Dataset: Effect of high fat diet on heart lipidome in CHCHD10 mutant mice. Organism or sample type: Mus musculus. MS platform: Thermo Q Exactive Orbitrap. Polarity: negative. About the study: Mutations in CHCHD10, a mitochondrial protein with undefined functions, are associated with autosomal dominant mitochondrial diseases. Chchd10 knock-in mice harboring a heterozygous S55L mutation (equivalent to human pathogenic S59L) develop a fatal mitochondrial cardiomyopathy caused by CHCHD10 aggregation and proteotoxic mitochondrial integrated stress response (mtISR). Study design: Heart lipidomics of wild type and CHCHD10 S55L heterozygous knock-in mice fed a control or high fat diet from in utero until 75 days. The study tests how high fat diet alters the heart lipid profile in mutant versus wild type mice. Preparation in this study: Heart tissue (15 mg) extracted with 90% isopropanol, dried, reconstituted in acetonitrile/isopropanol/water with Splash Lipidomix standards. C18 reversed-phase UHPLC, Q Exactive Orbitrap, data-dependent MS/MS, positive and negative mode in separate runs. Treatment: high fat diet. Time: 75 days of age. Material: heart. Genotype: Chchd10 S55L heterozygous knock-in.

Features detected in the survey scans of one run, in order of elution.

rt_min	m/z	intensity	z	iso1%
22.29	650.6107	6.6e4	1	45
22.31	786.6353	1.1e5	1	40
22.33	1419.9346	2.7e5	1	81
22.33	1393.9187	2.6e5	1	74
22.33	1569.9775	5.6e4	1	74
22.35	1541.9500	8.0e4	1	87
22.35	980.7704	7.4e4	1	71
22.35	1006.7829	7.1e4	1	60
22.37	1467.9307	4.7e5	1	87
22.37	1552.9088	1.0e5	1	99
22.37	1530.9266	1.0e5	1	92
22.37	1491.9296	6.4e4	1	79
22.39	1012.7713	3.5e5	1	64
22.39	828.6499	2.4e5	1	44
22.39	1061.7787	5.5e4	1	86
22.39	793.6573	5.0e4	1	51
22.41	985.7481	2.1e5	1	71
22.41	696.6416	8.6e4	-	-
22.41	726.5612	6.7e4	1	58
22.41	738.6629	6.5e4	1	49
22.43	1580.9386	1.7e5	1	88
22.43	723.6264	1.6e5	1	56
22.43	1533.9224	1.3e5	1	97
22.43	1585.9349	1.2e5	1	95
22.43	1028.7701	9.4e4	1	92
22.43	1497.1242	8.6e4	-	-
22.43	1195.8151	5.3e4	1	69
22.45	706.6357	4.8e5	1	52
22.45	685.6113	2.1e5	1	51
22.45	747.4798	1.5e5	2	80
22.45	374.2453	5.9e4	-	-
22.45	373.9948	5.3e4	2	45
22.47	1037.7800	5.5e5	1	74
22.47	712.6472	4.7e5	1	47
22.47	669.6240	3.7e5	1	21
22.47	379.2691	3.5e5	-	-
22.47	729.6369	1.9e5	1	38
22.47	1433.9490	1.4e5	1	97
22.47	702.6178	7.2e4	-	-
22.47	658.5940	5.1e4	-	-
22.49	1546.9818	3.4e5	1	64
22.49	1011.7646	3.2e5	-	-
22.49	748.6073	1.7e5	1	47
22.49	946.7902	1.3e5	1	62
22.49	974.8219	1.1e5	1	61
22.49	960.8060	1.1e5	1	72
22.49	763.6039	9.5e4	1	57
22.49	817.6507	6.5e4	1	62
22.51	634.6119	2.1e5	1	49
22.51	1369.9185	7.9e4	1	91
22.51	988.7730	6.5e4	1	78
22.51	1417.9172	5.7e4	-	-
22.53	1493.9455	5.1e5	1	89
22.53	1056.8010	2.4e5	1	66
22.53	1443.9304	2.1e5	1	88
22.53	1556.9312	6.3e4	-	-
22.55	759.7600	1.3e5	1	61
22.55	1537.9292	6.6e4	-	-
22.55	875.8446	5.0e4	1	80
22.57	779.5988	3.7e5	1	61
22.58	665.6205	2.2e5	-	-
22.58	1531.9203	8.1e4	1	118
22.58	632.9383	7.9e4	-	-
22.60	1447.7203	4.3e5	2	105
22.60	1449.8177	3.7e5	3	164
22.60	1485.9097	1.9e5	1	76
22.60	1475.4222	1.4e5	-	-
22.60	1450.2656	1.2e5	-	-
22.60	1548.9956	1.1e5	-	-
22.60	361.8728	8.0e4	-	-
22.60	1350.8424	6.1e4	-	-
22.62	1105.1904	5.9e5	2	129
22.62	362.2452	5.1e5	-	-
22.62	361.9944	4.9e5	2	44
22.62	1449.2108	4.0e5	-	-
22.62	695.9951	2.2e5	1	39
22.62	473.2824	2.0e5	-	-
22.62	609.5569	1.8e5	-	-
22.62	1449.7261	1.6e5	-	-
22.62	1432.9368	1.5e5	-	-
22.62	1546.8778	1.4e5	1	81
22.62	362.1195	1.4e5	-	-
22.62	748.4857	1.0e5	1	62
22.62	1390.8815	1.0e5	-	-
22.62	1474.4082	9.6e4	-	-
22.62	362.3702	8.8e4	-	-
22.64	849.4695	1.4e5	1	29
22.64	1118.1956	7.4e4	2	91
22.66	736.4867	3.4e5	2	113
22.66	1032.8010	1.6e5	1	69
22.66	1447.5065	1.2e5	-	-
22.68	1165.9896	1.8e5	-	-
22.70	682.6357	2.4e5	1	50
22.70	748.9880	1.2e5	2	55
22.70	368.4980	6.1e4	-	-
22.72	691.0021	6.0e5	-	-
22.72	1435.9673	5.9e5	1	77
22.72	720.6511	1.4e5	1	51
22.72	831.8168	9.7e4	-	-
22.72	1367.9790	5.6e4	-	-
